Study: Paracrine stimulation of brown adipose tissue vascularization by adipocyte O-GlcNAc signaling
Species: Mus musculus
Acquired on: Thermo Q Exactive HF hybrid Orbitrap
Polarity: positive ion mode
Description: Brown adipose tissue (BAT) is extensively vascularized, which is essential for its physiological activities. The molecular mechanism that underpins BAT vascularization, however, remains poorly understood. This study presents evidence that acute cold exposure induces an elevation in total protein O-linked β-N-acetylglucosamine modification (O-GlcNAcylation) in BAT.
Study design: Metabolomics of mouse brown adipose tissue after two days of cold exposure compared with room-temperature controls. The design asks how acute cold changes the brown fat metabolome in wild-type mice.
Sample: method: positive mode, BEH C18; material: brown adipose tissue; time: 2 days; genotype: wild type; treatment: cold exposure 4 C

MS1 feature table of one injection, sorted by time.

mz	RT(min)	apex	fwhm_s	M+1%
140.068	9.61	1.2e6	4	-
261.221	9.61	1.1e6	3	-
317.187	9.61	1.1e6	3	-
194.115	9.61	8.0e5	4	-
331.156	9.61	7.7e5	3	-
532.339	9.61	6.7e5	3	-
510.356	9.61	6.4e5	4	-
293.256	9.61	4.0e5	2	-
323.196	9.62	5.0e6	3	20
256.040	9.62	9.7e5	3	-
200.165	9.62	8.8e5	3	-
545.389	9.62	8.6e5	2	-
380.277	9.62	8.3e5	4	-
411.322	9.62	4.0e5	2	-
156.100	9.62	3.5e5	2	-
234.058	9.62	3.2e5	7	-
502.327	9.63	2.3e6	2	-
267.163	9.63	2.3e6	3	16
299.189	9.63	2.3e6	3	17
315.162	9.63	2.1e6	3	11
324.162	9.63	1.4e6	2	-
285.174	9.63	1.4e6	3	-
347.125	9.63	1.4e6	8	-
314.165	9.63	8.5e5	2	-
313.169	9.63	7.9e5	2	-
315.238	9.63	7.6e5	3	-
283.135	9.63	7.0e5	2	-
347.188	9.63	6.9e5	3	-
427.282	9.63	6.7e5	2	-
358.188	9.63	5.9e5	3	-
326.162	9.63	5.6e5	2	-
285.136	9.63	5.5e5	2	-
282.138	9.63	3.7e5	3	-
480.345	9.64	3.4e6	3	28
172.095	9.64	1.8e6	6	-
403.282	9.64	1.6e6	3	23
74.068	9.64	1.3e6	44	-
365.266	9.64	6.1e5	3	-
241.177	9.64	5.6e5	8	-
267.157	9.64	3.5e5	6	-
